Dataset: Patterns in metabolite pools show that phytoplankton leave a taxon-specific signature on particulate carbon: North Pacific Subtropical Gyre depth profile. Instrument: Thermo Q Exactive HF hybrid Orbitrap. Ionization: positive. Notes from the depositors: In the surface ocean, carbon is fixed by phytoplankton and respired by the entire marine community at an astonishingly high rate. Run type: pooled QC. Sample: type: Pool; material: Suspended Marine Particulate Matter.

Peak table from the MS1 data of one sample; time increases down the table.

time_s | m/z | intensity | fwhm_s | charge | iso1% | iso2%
36 | 229.946 | 3.1e5 | 3 | - | - | -
36 | 249.954 | 3.1e5 | 1 | - | - | -
36 | 239.967 | 3.0e5 | 1 | - | - | -
36 | 280.478 | 2.4e5 | 1 | - | - | -
36 | 138.028 | 3.4e5 | 2 | - | - | -
36 | 415.896 | 2.8e5 | 3 | - | - | -
36 | 277.439 | 2.8e5 | 2 | - | - | -
36 | 293.460 | 2.7e5 | 3 | - | - | -
36 | 195.977 | 2.4e5 | 2 | - | - | -
36 | 238.982 | 3.6e5 | 2 | - | - | -
36 | 186.497 | 3.6e5 | 3 | - | - | -
36 | 102.536 | 3.5e5 | 2 | - | - | -
36 | 222.970 | 3.5e5 | 2 | - | - | -
36 | 284.004 | 3.4e5 | 3 | - | - | -
36 | 300.075 | 3.1e5 | 3 | - | - | -
36 | 222.671 | 3.0e5 | 3 | - | - | -
36 | 272.446 | 2.9e5 | 2 | - | - | -
36 | 241.032 | 2.8e5 | 2 | - | - | -
36 | 327.612 | 2.6e5 | 2 | - | - | -
36 | 325.089 | 2.2e5 | 2 | - | - | -
37 | 139.487 | 3.7e5 | 2 | - | - | -
37 | 172.524 | 3.7e5 | 4 | - | - | -
37 | 176.493 | 3.7e5 | 3 | - | - | -
37 | 377.936 | 3.7e5 | 2 | - | - | -
37 | 304.468 | 3.7e5 | 3 | - | - | -
37 | 283.954 | 3.6e5 | 2 | - | - | -
37 | 327.422 | 3.6e5 | 2 | - | - | -
37 | 283.456 | 3.6e5 | 2 | - | - | -
37 | 452.875 | 3.5e5 | 2 | - | - | -
37 | 212.478 | 3.5e5 | 3 | - | - | -
37 | 176.026 | 3.5e5 | 3 | - | - | -
37 | 140.534 | 3.5e5 | 2 | - | - | -
37 | 437.404 | 3.4e5 | 2 | 2 | 75 | -
37 | 326.454 | 3.4e5 | 2 | - | - | -
37 | 468.871 | 3.4e5 | 2 | - | - | -
37 | 260.988 | 3.4e5 | 3 | - | - | -
37 | 303.970 | 3.3e5 | 3 | - | - | -
37 | 385.904 | 3.3e5 | 3 | - | - | -
37 | 183.017 | 3.2e5 | 2 | - | - | -
37 | 165.508 | 3.2e5 | 3 | - | - | -
37 | 425.878 | 3.2e5 | 2 | - | - | -
37 | 359.912 | 3.2e5 | 3 | - | - | -
37 | 502.872 | 3.1e5 | 2 | - | - | -
37 | 287.967 | 3.1e5 | 2 | - | - | -
37 | 237.972 | 3.0e5 | 3 | - | - | -
37 | 499.353 | 3.0e5 | 2 | - | - | -
37 | 120.976 | 3.0e5 | 2 | - | - | -
37 | 406.887 | 2.8e5 | 2 | - | - | -
37 | 429.877 | 2.4e5 | 2 | - | - | -
37 | 231.108 | 3.7e5 | 3 | - | - | -
37 | 503.372 | 3.6e5 | 2 | - | - | -
37 | 299.943 | 3.5e5 | 3 | - | - | -
37 | 306.939 | 3.4e5 | 1 | - | - | -
37 | 310.441 | 3.3e5 | 1 | - | - | -
37 | 119.490 | 3.2e5 | 3 | - | - | -
37 | 452.893 | 3.2e5 | 2 | - | - | -
37 | 284.953 | 3.2e5 | 2 | - | - | -
37 | 248.030 | 3.2e5 | 2 | - | - | -
37 | 137.970 | 2.9e5 | 2 | - | - | -
37 | 231.993 | 2.9e5 | 3 | - | - | -
37 | 148.991 | 2.9e5 | 2 | - | - | -
37 | 414.900 | 2.9e5 | 3 | - | - | -
37 | 260.555 | 2.5e5 | 2 | - | - | -
37 | 446.391 | 3.3e5 | 1 | - | - | -
37 | 374.915 | 3.1e5 | 2 | - | - | -
37 | 360.410 | 3.0e5 | 3 | - | - | -
37 | 241.455 | 2.7e5 | 2 | - | - | -
37 | 246.989 | 2.5e5 | 2 | - | - | -
37 | 231.975 | 2.9e5 | 2 | - | - | -
37 | 178.996 | 2.5e5 | 2 | - | - | -
37 | 243.501 | 1.9e5 | 1 | - | - | -
38 | 230.959 | 3.7e5 | 2 | - | - | -
38 | 156.997 | 3.2e5 | 2 | - | - | -
38 | 224.979 | 2.9e5 | 1 | - | - | -
38 | 250.051 | 2.8e5 | 1 | - | - | -
38 | 413.267 | 2.5e5 | 1 | - | - | -
38 | 242.471 | 1.8e5 | 1 | - | - | -
38 | 159.017 | 2.7e5 | 1 | - | - | -
43 | 408.703 | 3.6e5 | 1 | - | - | -
43 | 270.798 | 3.4e5 | 1 | - | - | -
43 | 246.852 | 3.3e5 | 1 | - | - | -
43 | 236.824 | 3.2e5 | 1 | - | - | -
43 | 318.792 | 3.1e5 | 1 | - | - | -
43 | 161.014 | 3.1e5 | 1 | - | - | -
43 | 480.684 | 3.1e5 | 1 | - | - | -
43 | 174.871 | 2.9e5 | 1 | - | - | -
43 | 330.754 | 2.9e5 | 1 | - | - | -
43 | 176.868 | 2.9e5 | 1 | - | - | -
43 | 244.958 | 2.9e5 | 1 | - | - | -
43 | 308.763 | 2.7e5 | 1 | - | - | -
43 | 246.955 | 2.7e5 | 1 | - | - | -
43 | 184.030 | 2.7e5 | 1 | - | - | -
43 | 275.853 | 2.6e5 | 1 | - | - | -
43 | 250.804 | 2.4e5 | 1 | - | - | -
43 | 136.001 | 2.1e5 | 1 | - | - | -
43 | 157.939 | 2.1e5 | 1 | - | - | -
43 | 474.693 | 2.1e5 | 1 | - | - | -
43 | 212.839 | 2.0e5 | 1 | - | - | -
43 | 215.897 | 1.9e5 | 1 | - | - | -
43 | 270.862 | 3.7e5 | 3 | - | - | -
43 | 183.945 | 3.3e5 | 4 | - | - | -
43 | 194.928 | 3.3e5 | 2 | - | - | -
43 | 444.738 | 3.2e5 | 1 | - | - | -
43 | 186.897 | 3.1e5 | 2 | - | - | -
43 | 193.131 | 2.8e5 | 3 | - | - | -
43 | 340.782 | 2.7e5 | 1 | - | - | -
43 | 202.874 | 2.6e5 | 1 | - | - | -
43 | 328.803 | 2.6e5 | 1 | - | - | -
43 | 273.916 | 2.5e5 | 1 | - | - | -
43 | 290.848 | 2.5e5 | 1 | - | - | -
43 | 271.919 | 2.4e5 | 1 | - | - | -
43 | 167.967 | 2.4e5 | 1 | - | - | -
43 | 384.782 | 2.3e5 | 2 | - | - | -
43 | 118.035 | 2.1e5 | 12 | - | - | -
43 | 124.898 | 2.1e5 | 1 | - | - | -
43 | 142.052 | 2.1e5 | 10 | - | - | -
43 | 126.896 | 2.0e5 | 1 | - | - | -
43 | 323.091 | 1.8e5 | 21 | - | - | -
43 | 313.051 | 1.7e5 | 1 | - | - | -
43 | 233.968 | 1.6e5 | 1 | - | - | -
43 | 142.901 | 1.5e5 | 1 | - | - | -
43 | 252.046 | 1.5e5 | 3 | - | - | -
43 | 652.721 | 3.5e5 | 2 | - | - | -
43 | 396.808 | 3.5e5 | 2 | - | - | -
43 | 450.815 | 3.5e5 | 2 | - | - | -
43 | 508.774 | 3.4e5 | 1 | - | - | -
43 | 632.723 | 3.2e5 | 2 | - | - | -
43 | 394.811 | 3.1e5 | 2 | - | - | -
43 | 346.863 | 2.8e5 | 2 | - | - | -
43 | 298.880 | 2.7e5 | 2 | - | - | -
43 | 300.877 | 2.7e5 | 2 | - | - | -
43 | 576.761 | 2.6e5 | 2 | - | - | -
43 | 281.948 | 2.6e5 | 3 | - | - | -
43 | 274.126 | 2.0e5 | 2 | - | - | -
43 | 366.868 | 1.8e5 | 2 | - | - | -
43 | 239.162 | 1.8e5 | 3 | - | - | -
43 | 214.007 | 1.5e5 | 2 | - | - | -
44 | 710.739 | 3.5e5 | 1 | - | - | -
44 | 157.030 | 3.4e5 | 1 | - | - | -
44 | 414.851 | 3.4e5 | 1 | - | - | -
44 | 598.756 | 3.4e5 | 1 | - | - | -
44 | 406.837 | 3.2e5 | 2 | - | - | -
44 | 426.831 | 3.1e5 | 1 | - | - | -
44 | 790.693 | 3.1e5 | 1 | - | - | -
44 | 368.872 | 2.9e5 | 1 | - | - | -
44 | 540.797 | 2.9e5 | 1 | - | - | -
44 | 666.743 | 2.8e5 | 1 | - | - | -
44 | 518.803 | 2.7e5 | 1 | - | - | -
44 | 464.795 | 2.6e5 | 2 | - | - | -
44 | 530.785 | 2.6e5 | 1 | - | - | -
44 | 730.737 | 2.5e5 | 1 | - | - | -
44 | 164.128 | 2.4e5 | 2 | - | - | -
44 | 532.783 | 2.4e5 | 2 | - | - | -
44 | 708.742 | 2.4e5 | 1 | - | - | -
44 | 358.843 | 2.3e5 | 2 | - | - | -
44 | 173.079 | 2.2e5 | 3 | - | - | -
44 | 768.698 | 2.2e5 | 1 | - | - | -
44 | 586.790 | 2.0e5 | 1 | - | - | -
44 | 460.844 | 2.0e5 | 1 | - | - | -
44 | 428.828 | 2.0e5 | 1 | - | - | -
44 | 598.772 | 1.8e5 | 1 | - | - | -
44 | 290.867 | 1.8e5 | 3 | - | - | -
44 | 434.855 | 1.7e5 | 2 | - | - | -
44 | 283.945 | 1.6e5 | 2 | - | - | -
44 | 436.852 | 1.2e5 | 1 | - | - | -
44 | 476.907 | 3.7e5 | 1 | - | - | -
44 | 652.780 | 3.7e5 | 2 | - | - | -
44 | 482.856 | 3.6e5 | 1 | - | - | -
44 | 468.875 | 3.6e5 | 2 | - | - | -
44 | 152.947 | 3.5e5 | 2 | - | - | -
44 | 424.897 | 3.5e5 | 1 | - | - | -
44 | 742.763 | 3.4e5 | 1 | - | - | -
44 | 193.974 | 3.3e5 | 2 | - | - | -
44 | 660.812 | 3.2e5 | 1 | - | - | -
44 | 740.766 | 3.2e5 | 1 | - | - | -
44 | 472.827 | 3.1e5 | 2 | - | - | -
44 | 650.784 | 3.0e5 | 2 | - | - | -
44 | 193.053 | 3.0e5 | 3 | - | - | -
44 | 376.896 | 2.8e5 | 2 | - | - | -
44 | 474.824 | 2.7e5 | 2 | - | - | -
44 | 720.768 | 2.5e5 | 1 | - | - | -
44 | 536.863 | 2.5e5 | 1 | - | - | -
44 | 348.878 | 2.4e5 | 2 | - | - | -
44 | 540.814 | 2.4e5 | 1 | - | - | -
44 | 460.861 | 2.1e5 | 1 | - | - | -
44 | 310.906 | 2.0e5 | 2 | - | - | -
44 | 165.064 | 2.0e5 | 2 | - | - | -
44 | 600.770 | 2.0e5 | 1 | - | - | -
44 | 444.884 | 1.9e5 | 1 | - | - | -
44 | 134.019 | 1.8e5 | 1 | - | - | -
44 | 378.894 | 1.5e5 | 1 | - | - | -
44 | 277.090 | 3.3e5 | 3 | - | - | -
44 | 324.886 | 3.2e5 | 2 | - | - | -
44 | 200.987 | 2.9e5 | 2 | - | - | -
44 | 291.977 | 2.5e5 | 2 | - | - | -
44 | 188.062 | 2.5e5 | 9 | - | - | -
44 | 386.925 | 2.3e5 | 1 | - | - | -
44 | 414.270 | 2.2e5 | 3 | - | - | -
44 | 307.954 | 2.0e5 | 1 | - | - | -
44 | 139.037 | 2.0e5 | 2 | - | - | -
